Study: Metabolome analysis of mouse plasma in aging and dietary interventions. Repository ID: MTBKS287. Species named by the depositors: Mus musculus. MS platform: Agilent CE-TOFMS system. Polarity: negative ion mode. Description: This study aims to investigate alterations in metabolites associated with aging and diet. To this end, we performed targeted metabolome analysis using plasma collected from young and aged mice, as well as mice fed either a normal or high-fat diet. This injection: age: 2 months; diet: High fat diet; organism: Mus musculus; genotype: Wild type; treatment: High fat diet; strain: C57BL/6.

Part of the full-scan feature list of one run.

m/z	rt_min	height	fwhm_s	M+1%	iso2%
119.301	12.14	3.0e4	15	-	-
105.021	12.15	3.7e4	8	-	-
59.455	12.18	2.4e4	7	-	-
59.393	12.19	3.4e4	5	-	-
112.987	12.26	3.3e4	3	-	-
59.983	12.26	1.7e4	11	-	-
119.243	12.28	4.0e4	18	-	-
59.222	12.29	6.4e4	13	-	-
119.313	12.30	3.1e4	5	-	-
59.486	12.31	2.3e4	5	-	-
119.439	12.34	2.4e4	5	-	-
119.204	12.36	5.3e4	18	-	-
59.240	12.37	5.6e4	13	-	-
105.021	12.39	3.6e4	12	-	-
119.313	12.45	3.0e4	12	-	-
87.009	12.46	1.9e4	14	-	-
59.979	12.47	1.6e4	9	-	-
119.242	12.50	4.0e4	3	-	-
119.204	12.51	5.3e4	3	-	-
105.017	12.51	3.8e4	10	-	-
119.301	12.60	3.0e4	3	-	-
119.236	12.63	4.0e4	37	-	-
59.455	12.63	2.4e4	7	-	-
59.293	12.64	5.2e4	17	-	-
75.009	12.66	3.0e4	5	-	-
59.983	12.67	1.7e4	18	-	-
59.307	12.71	4.3e4	8	-	-
105.021	12.71	3.8e4	20	-	-
119.313	12.73	3.0e4	9	-	-
59.424	12.74	2.7e4	7	-	-
59.240	12.76	5.6e4	134	-	-
59.508	12.83	2.3e4	5	-	-
59.280	12.87	5.1e4	5	-	-
119.517	12.87	1.8e4	7	-	-
119.313	12.89	3.2e4	14	-	-
59.293	12.93	5.1e4	4	-	-
59.518	12.93	2.3e4	5	-	-
59.477	12.95	2.3e4	8	-	-
59.280	12.98	5.1e4	7	-	-
119.301	13.00	3.1e4	17	-	-
119.199	13.02	5.4e4	37	-	-
59.608	13.03	1.6e4	5	-	-
59.983	13.08	1.6e4	15	-	-
119.516	13.13	1.7e4	5	-	-
59.293	13.18	5.1e4	11	-	-
59.392	13.19	3.2e4	93	-	-
105.018	13.22	3.7e4	9	-	-
119.440	13.27	2.2e4	31	-	-
59.979	13.27	1.5e4	5	-	-
59.518	13.28	2.0e4	5	-	-
119.242	13.33	4.0e4	4	-	-
119.204	13.34	5.4e4	4	-	-
119.313	13.34	3.0e4	18	-	-
119.198	13.37	5.3e4	3	-	-
119.236	13.39	4.0e4	3	-	-
105.021	13.41	3.8e4	72	-	-
59.222	13.44	6.4e4	134	-	-
119.301	13.45	3.0e4	5	-	-
119.326	13.45	2.9e4	5	-	-
59.983	13.48	1.6e4	17	-	-
119.478	13.51	1.9e4	7	-	-
105.017	13.53	3.7e4	5	-	-
119.561	13.54	1.5e4	6	-	-
59.293	13.56	5.1e4	10	-	-
119.313	13.63	3.0e4	13	-	-
59.450	13.64	2.7e4	7	-	-
119.199	13.65	5.3e4	13	-	-
59.307	13.65	4.2e4	8	-	-
119.236	13.65	4.1e4	13	-	-
229.012	13.69	1.5e4	3	-	-
89.024	13.75	6.0e5	12	-	-
179.058	13.75	1.5e5	9	5	-
90.029	13.78	1.8e4	13	-	-
59.455	13.83	2.4e4	10	-	-
119.516	13.86	1.7e4	5	-	-
59.423	13.93	2.7e4	3	-	-
119.326	14.03	2.8e4	11	-	-
119.440	14.05	2.2e4	6	-	-
59.983	14.07	1.6e4	29	-	-
59.293	14.08	5.1e4	20	-	-
119.301	14.10	3.0e4	11	-	-
59.451	14.14	2.4e4	5	-	-
59.478	14.15	2.3e4	10	-	-
59.303	14.17	4.3e4	9	-	-
119.313	14.18	3.0e4	25	-	-
59.392	14.21	3.3e4	25	-	-
119.242	14.22	4.0e4	4	-	-
119.204	14.23	5.2e4	4	-	-
59.979	14.23	1.5e4	9	-	-
105.021	14.25	3.8e4	32	-	-
119.301	14.26	3.0e4	6	-	-
119.440	14.26	2.1e4	11	-	-
59.280	14.30	5.2e4	6	-	-
119.236	14.30	4.0e4	3	-	-
105.018	14.30	3.8e4	15	-	-
59.307	14.33	4.3e4	6	-	-
119.236	14.37	4.0e4	10	-	-
59.626	14.37	1.5e4	7	-	-
119.204	14.39	5.3e4	10	-	-
59.436	14.42	2.7e4	5	-	-
